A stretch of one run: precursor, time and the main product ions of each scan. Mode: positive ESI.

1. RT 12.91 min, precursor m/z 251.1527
strong (>30%): 67.052 79.053 83.050 85.064 91.053 93.070 97.065 105.070 111.044 121.064 121.099 131.084 149.095
medium (5-30%): 95.085

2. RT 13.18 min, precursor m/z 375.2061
strong (>30%): 83.051 95.047 135.085 191.143 201.127 267.176 292.198 293.188 294.194 302.188 315.193
medium (5-30%): 91.056 147.122 209.123

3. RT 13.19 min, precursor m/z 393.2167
strong (>30%): 376.262 377.260
medium (5-30%): 97.061 121.101 133.102 173.142 175.145 191.139 201.133 209.147 297.169 315.216
weak (<5%): 141.055 293.179

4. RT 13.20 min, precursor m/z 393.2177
strong (>30%): 191.141 376.258 377.257
medium (5-30%): 83.050 95.048 119.083 133.100 175.147 201.126 219.133 219.176 251.163 255.157 297.173

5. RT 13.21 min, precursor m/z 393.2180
strong (>30%): 95.049 133.103 191.142 201.127 219.141 297.166 376.261 377.260
medium (5-30%): 119.084 141.053 173.130 175.146 209.152 315.193

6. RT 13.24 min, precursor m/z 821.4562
strong (>30%): 113.095 297.174 375.216 393.225
medium (5-30%): 175.143 201.125 255.163 309.168 315.194 333.212 357.203 358.209 376.218 394.230

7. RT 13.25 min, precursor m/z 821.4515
strong (>30%): 297.174 375.216 393.225
medium (5-30%): 113.096 175.150 201.124 298.181 309.167 315.196 333.205 357.206 376.220 394.223
weak (<5%): 237.145

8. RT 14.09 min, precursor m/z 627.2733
strong (>30%): 627.276
medium (5-30%): 237.177

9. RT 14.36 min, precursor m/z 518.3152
strong (>30%): 104.107 184.074
medium (5-30%): 185.082 263.267 271.126 500.297 501.292

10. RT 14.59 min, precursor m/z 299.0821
strong (>30%): 161.060 167.036
medium (5-30%): 133.065 137.059 167.137 284.062
weak (<5%): 256.073

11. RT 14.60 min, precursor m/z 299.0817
strong (>30%): 161.060 167.034
medium (5-30%): 133.065 149.090 162.068 162.099 256.077 284.072

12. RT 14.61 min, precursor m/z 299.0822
strong (>30%): 161.061 167.032
medium (5-30%): 137.062 203.069 256.069 257.074 284.068 285.077

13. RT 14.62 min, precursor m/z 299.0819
strong (>30%): 161.059 167.032 284.069
medium (5-30%): 69.069 133.064 161.093 193.095 203.109 210.134 243.122 256.074 285.064

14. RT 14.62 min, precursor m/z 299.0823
strong (>30%): 161.061 167.032 256.073 284.070
medium (5-30%): 133.069 257.076 257.111 285.069

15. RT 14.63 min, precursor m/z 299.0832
strong (>30%): 161.059 167.035 256.068 284.069
medium (5-30%): 103.051 133.068 162.066 257.079 257.118 285.073

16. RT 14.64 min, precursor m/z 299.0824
strong (>30%): 161.063 167.034 256.076 284.067
medium (5-30%): 133.062 257.076 284.166 285.076

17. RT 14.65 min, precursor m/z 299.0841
strong (>30%): 161.059 167.034 256.072 284.069
medium (5-30%): 105.079 133.063 162.089 258.075 285.065

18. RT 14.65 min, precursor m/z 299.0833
strong (>30%): 161.060 167.034 256.074 284.069
medium (5-30%): 121.072 133.065 168.042 257.081 285.074 286.107

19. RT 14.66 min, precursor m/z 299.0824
strong (>30%): 161.060 167.035 256.072 284.066
medium (5-30%): 133.068 186.139 257.075 285.069

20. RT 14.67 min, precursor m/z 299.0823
strong (>30%): 161.056 167.032 256.074 284.070
medium (5-30%): 133.065 137.061 243.105 257.078 284.171 285.078

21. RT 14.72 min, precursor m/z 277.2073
strong (>30%): 79.055 93.070 107.086 121.102
medium (5-30%): 67.054 81.071 91.055 94.075 95.087 105.068 109.099 119.088 133.100 135.118

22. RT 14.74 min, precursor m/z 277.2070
strong (>30%): 79.054 93.071 107.085 121.101
medium (5-30%): 67.053 69.068 77.039 81.069 91.055 94.075 95.085 105.070 109.104 135.119

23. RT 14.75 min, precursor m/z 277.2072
strong (>30%): 79.053 93.070 107.086
medium (5-30%): 67.054 69.069 77.039 81.070 91.054 95.086 105.069 119.086 121.102 135.117 149.132

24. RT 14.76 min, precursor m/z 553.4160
strong (>30%): 553.422
medium (5-30%): 95.086 107.084 119.091 147.128 163.142 241.211 277.215 303.232 317.254 363.251 369.275 483.335 535.403

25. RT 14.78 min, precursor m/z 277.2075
strong (>30%): 79.054 93.070 107.086 121.099
medium (5-30%): 67.054 69.069 77.039 81.070 91.054 94.075 95.086 105.067 133.099 135.117

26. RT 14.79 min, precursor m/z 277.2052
strong (>30%): 79.054 91.055 93.070 107.086
medium (5-30%): 67.054 69.070 77.038 81.070 95.085 105.072 109.102 121.101 135.119 149.133

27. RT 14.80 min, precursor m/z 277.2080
strong (>30%): 79.053 81.069 91.054 93.070 107.086
medium (5-30%): 67.054 69.069 77.040 95.085 105.070 109.103 121.101 133.100 135.117

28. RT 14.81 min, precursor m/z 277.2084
strong (>30%): 79.054 93.070 107.086
medium (5-30%): 67.054 69.070 77.038 81.070 91.053 94.072 95.087 105.070 109.101 121.101 135.115

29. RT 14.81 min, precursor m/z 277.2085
strong (>30%): 79.054 81.069 93.069 107.086
medium (5-30%): 67.053 69.070 77.039 91.055 95.086 105.069 109.102 121.103 133.107 135.119

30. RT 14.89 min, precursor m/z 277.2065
strong (>30%): 79.054 93.071 107.086 121.102
medium (5-30%): 67.053 77.038 81.069 91.054 95.087 105.071 109.103 119.086 133.100 135.116

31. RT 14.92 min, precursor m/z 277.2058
strong (>30%): 79.054 93.070 107.086
medium (5-30%): 67.053 77.039 81.070 91.055 95.086 105.071 109.103 119.085 121.101 133.100 135.117

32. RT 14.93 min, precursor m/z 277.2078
strong (>30%): 79.054 93.070
medium (5-30%): 67.054 69.069 77.037 81.069 91.055 95.086 105.069 107.087 119.084 121.103 133.103 135.117

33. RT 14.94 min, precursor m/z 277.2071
strong (>30%): 79.053 93.070 107.086
medium (5-30%): 67.055 69.071 77.038 81.071 91.056 95.085 105.071 109.101 119.085 121.103 135.117

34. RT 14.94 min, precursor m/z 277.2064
strong (>30%): 79.054 93.070 107.085
medium (5-30%): 67.054 69.070 77.039 81.069 91.055 94.073 95.085 105.072 109.102 121.101 135.117

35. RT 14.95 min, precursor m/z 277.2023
strong (>30%): 79.054 93.070 107.086
medium (5-30%): 67.054 77.039 81.070 91.055 94.076 95.085 105.070 109.100 121.102 133.102 135.118

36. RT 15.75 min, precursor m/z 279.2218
strong (>30%): 67.054 79.053 81.069 95.087
medium (5-30%): 71.047 82.080 93.070 96.087 97.100 109.102 121.100 131.083 135.119 137.132

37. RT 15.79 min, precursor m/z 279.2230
strong (>30%): 67.054 81.069 95.087
medium (5-30%): 79.053 82.071 83.085 93.069 96.089 109.100 121.100 123.115 131.085 135.119 137.136

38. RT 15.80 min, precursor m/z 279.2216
strong (>30%): 67.054 81.069 95.085
medium (5-30%): 68.057 69.068 79.052 83.084 91.054 93.069 96.090 107.084 109.102 121.104 123.116

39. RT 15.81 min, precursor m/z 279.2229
strong (>30%): 67.054 81.070 95.085
medium (5-30%): 69.068 79.053 93.072 96.089 107.085 109.103 119.082 121.102 123.118 133.103
weak (<5%): 117.074

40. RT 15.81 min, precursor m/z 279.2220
strong (>30%): 67.055 81.070 95.085 109.101
medium (5-30%): 65.037 69.070 79.055 82.072 83.086 93.071 107.083 121.102 123.116 135.118

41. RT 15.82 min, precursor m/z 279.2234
strong (>30%): 67.054 81.069 95.086
medium (5-30%): 65.037 79.055 82.072 83.084 93.069 107.086 109.101 123.120 135.082 137.137 149.127

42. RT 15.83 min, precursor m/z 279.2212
strong (>30%): 67.054 81.070 95.085
medium (5-30%): 65.037 79.056 82.071 83.084 93.069 107.086 109.099 121.102 123.118 131.084 137.134

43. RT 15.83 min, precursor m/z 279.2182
strong (>30%): 67.054 81.069 95.086
medium (5-30%): 69.067 79.055 93.073 96.091 107.086 109.100 119.083 121.101 123.116 131.089 137.128

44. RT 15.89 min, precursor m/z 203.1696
strong (>30%): 81.069 91.055 93.071 105.069 119.086 133.102 147.117
medium (5-30%): 67.054 69.069 79.053 95.086 107.085 109.100 161.130

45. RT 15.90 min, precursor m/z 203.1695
strong (>30%): 81.069 91.054 95.086 105.069 119.085 133.101 147.116
medium (5-30%): 67.054 79.053 93.072 107.085 109.100 121.101 161.133

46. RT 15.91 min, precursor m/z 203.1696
strong (>30%): 81.069 91.054 93.070 95.085 105.070 119.085 133.102 147.117
medium (5-30%): 67.055 69.069 79.053 107.086 109.102 161.131

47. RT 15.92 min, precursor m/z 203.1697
strong (>30%): 91.055 95.085 105.070 119.085 133.099 147.117
medium (5-30%): 67.055 79.054 81.069 93.070 107.086 109.101 121.102 161.135

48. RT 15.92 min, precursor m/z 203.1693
strong (>30%): 81.069 91.054 105.070 119.085 133.101 147.117
medium (5-30%): 67.054 79.054 93.070 95.087 107.086 109.100 121.100 161.131

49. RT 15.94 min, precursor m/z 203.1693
strong (>30%): 91.054 105.070 119.085 133.100 147.116
medium (5-30%): 67.054 69.069 79.055 81.070 93.069 95.085 107.085 109.101 161.132

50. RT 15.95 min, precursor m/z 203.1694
strong (>30%): 91.055 105.070 119.086 133.101 147.116
medium (5-30%): 67.054 79.053 81.070 93.071 95.086 107.086 109.101 131.084 161.133

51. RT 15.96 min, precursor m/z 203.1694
strong (>30%): 91.054 105.070 119.085 133.101 147.116
medium (5-30%): 67.053 79.054 81.069 93.071 95.085 107.087 109.101 121.101 161.133

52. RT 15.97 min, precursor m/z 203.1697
strong (>30%): 91.054 105.070 119.086 133.101 147.116
medium (5-30%): 67.053 79.055 81.070 93.070 95.086 107.085 109.101 121.103 161.132

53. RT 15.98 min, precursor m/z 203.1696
strong (>30%): 91.054 105.069 119.086 133.101 147.116
medium (5-30%): 67.053 69.069 79.054 81.069 93.070 95.085 107.086 109.101 145.100

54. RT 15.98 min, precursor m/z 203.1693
strong (>30%): 91.054 95.085 105.070 119.086 133.101 147.117
medium (5-30%): 67.055 69.068 79.054 81.069 93.071 107.086 109.102 161.132

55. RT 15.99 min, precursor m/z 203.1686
strong (>30%): 91.055 105.070 119.086 133.102 147.116
medium (5-30%): 67.054 79.054 81.070 93.070 95.086 107.085 109.101 121.100 161.132

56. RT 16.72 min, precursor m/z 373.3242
strong (>30%): 69.069 81.069 83.085 95.085 97.102 109.102 111.116
medium (5-30%): 123.115 125.133 137.106 149.135 151.108 189.165 301.288

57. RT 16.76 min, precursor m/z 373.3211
strong (>30%): 69.070 83.085 97.101 111.116
medium (5-30%): 71.085 81.068 95.085 109.101 121.100 123.116 125.131 133.103 135.118 319.299

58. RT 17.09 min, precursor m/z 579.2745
strong (>30%): 261.225 353.268
medium (5-30%): 109.102 121.100 123.117 127.039 135.115 139.115 145.095 173.127 243.211 262.223 335.263 354.268

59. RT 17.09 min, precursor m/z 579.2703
strong (>30%): 261.220 353.266
medium (5-30%): 95.086 109.098 123.113 149.131 161.133 163.150 173.133 233.226 243.213 262.224 335.268 354.273

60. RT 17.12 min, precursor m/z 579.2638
strong (>30%): 261.221 353.268
medium (5-30%): 81.069 109.100 121.098 123.119 135.113 147.115 177.162 243.212 244.211 262.225 335.254 354.271

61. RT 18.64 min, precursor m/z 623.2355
strong (>30%): 623.244
medium (5-30%): 545.228 605.236 606.254 607.225

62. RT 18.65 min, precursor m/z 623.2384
strong (>30%): 623.245
medium (5-30%): 529.261 545.214 605.243 606.241
weak (<5%): 486.362 573.200

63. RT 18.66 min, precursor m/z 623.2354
strong (>30%): 605.243 606.246
medium (5-30%): 177.093 272.103 529.344 545.217 546.210

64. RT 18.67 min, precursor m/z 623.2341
strong (>30%): 605.250 606.247
medium (5-30%): 545.218 546.235 573.186 573.236 607.277 607.384

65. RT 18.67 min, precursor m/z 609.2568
strong (>30%): 609.265
medium (5-30%): 288.171

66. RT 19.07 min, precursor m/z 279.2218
strong (>30%): 67.054 81.069 95.085
medium (5-30%): 68.057 69.070 79.055 82.072 93.069 96.088 107.086 109.103 121.102 123.119 161.137

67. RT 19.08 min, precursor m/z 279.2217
strong (>30%): 67.055 81.070 95.085 109.102
medium (5-30%): 69.069 79.053 82.073 83.083 91.056 93.068 96.087 107.087 119.084 123.116

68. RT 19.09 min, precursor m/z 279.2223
strong (>30%): 67.055 81.070 95.086 109.100
medium (5-30%): 69.069 79.056 83.088 91.054 93.070 97.098 121.105 123.116 135.115 137.131

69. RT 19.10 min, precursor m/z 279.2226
strong (>30%): 67.054 81.069 95.085 109.102
medium (5-30%): 79.055 83.086 85.063 91.053 93.068 96.091 107.087 121.102 123.118 137.138

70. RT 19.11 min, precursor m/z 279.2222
strong (>30%): 67.054 81.070 95.085 109.102
medium (5-30%): 68.056 69.068 79.056 82.071 96.089 97.104 110.104 121.098 123.119 131.086

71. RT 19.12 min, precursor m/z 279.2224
strong (>30%): 67.054 81.069 95.086 109.101
medium (5-30%): 68.056 69.071 79.056 82.073 83.086 93.071 96.089 107.084 121.103 123.117

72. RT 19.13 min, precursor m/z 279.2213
strong (>30%): 67.054 81.070 95.085 109.101
medium (5-30%): 69.069 82.072 93.069 96.088 107.085 121.100 123.117 133.101 135.116 137.140

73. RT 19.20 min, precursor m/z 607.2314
strong (>30%): 547.217 547.303 579.267

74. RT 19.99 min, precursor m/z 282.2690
strong (>30%): 69.069 81.069 83.084 93.069 95.084 97.064 97.102
medium (5-30%): 71.086 72.080 100.076 107.086 111.081 114.094 135.117

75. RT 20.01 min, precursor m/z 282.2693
strong (>30%): 69.069 83.085 95.087 97.100 100.076
medium (5-30%): 67.052 71.086 81.069 86.060 93.069 107.084 111.080 111.117 114.091

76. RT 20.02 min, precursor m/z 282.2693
strong (>30%): 69.069 71.086 81.069 83.085 97.065 97.102 111.080
medium (5-30%): 85.102 86.059 93.070 95.086 100.076 109.099 114.092

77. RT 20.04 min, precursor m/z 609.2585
strong (>30%): 282.279 506.857 591.241 592.258

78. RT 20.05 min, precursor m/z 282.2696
strong (>30%): 69.069 71.085 81.069 83.085 95.086 97.101
medium (5-30%): 86.059 93.070 97.065 100.075 111.081 114.091 121.101 135.117

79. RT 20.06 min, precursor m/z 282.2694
strong (>30%): 69.070 71.084 81.070 83.084 86.061 93.070 95.087 97.066 97.101 100.077 114.090
medium (5-30%): 107.086 128.108 135.115

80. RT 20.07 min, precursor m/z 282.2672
strong (>30%): 69.070 71.085 81.069 83.085 97.101 100.074
medium (5-30%): 86.059 95.086 97.065 107.085 109.100 111.080 114.090 135.117

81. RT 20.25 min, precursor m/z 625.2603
strong (>30%): 625.269
medium (5-30%): 141.131 538.280 565.254 607.258

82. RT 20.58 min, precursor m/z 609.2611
strong (>30%): 609.267
medium (5-30%): 531.267 591.259 592.281 607.236
weak (<5%): 107.082 492.244

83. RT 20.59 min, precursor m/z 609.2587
strong (>30%): 591.256
medium (5-30%): 133.104 135.130 145.124 196.062 525.340 531.256 549.250 559.230 560.244 592.262 592.388

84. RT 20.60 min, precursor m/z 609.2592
strong (>30%): 591.263 592.268
medium (5-30%): 121.109 327.194 423.141 497.273 531.235 559.247 560.222 560.584 577.258 593.259 593.299 606.308

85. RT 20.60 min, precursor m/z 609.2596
strong (>30%): 591.258 592.267
medium (5-30%): 193.152 282.310 521.243 531.251 532.250 550.208 559.248 560.244 577.256 578.250 592.381 593.264

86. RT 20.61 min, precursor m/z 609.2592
strong (>30%): 591.258 592.266
medium (5-30%): 515.220 531.239 532.259 550.247 559.244 593.259

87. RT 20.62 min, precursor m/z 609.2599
strong (>30%): 591.257 592.260
medium (5-30%): 531.227 532.240 550.247 559.236 593.272

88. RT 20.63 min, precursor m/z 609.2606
strong (>30%): 609.268
medium (5-30%): 591.258
weak (<5%): 531.234 532.243 550.255 559.236 577.244 592.258 593.263

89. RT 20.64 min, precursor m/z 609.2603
strong (>30%): 591.255 592.265
medium (5-30%): 531.244 559.234 577.246 593.269

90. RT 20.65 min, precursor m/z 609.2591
strong (>30%): 591.259 592.260
medium (5-30%): 531.241 559.243 593.271

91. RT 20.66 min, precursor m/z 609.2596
strong (>30%): 591.260 592.262
medium (5-30%): 531.238 559.229
weak (<5%): 593.265

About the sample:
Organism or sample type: Myoporum tetrandrum
MS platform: micrOTOF-Q II
Run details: setting: southwestern temperate; phylogenetic clade: ag; material: leaf extract
Title: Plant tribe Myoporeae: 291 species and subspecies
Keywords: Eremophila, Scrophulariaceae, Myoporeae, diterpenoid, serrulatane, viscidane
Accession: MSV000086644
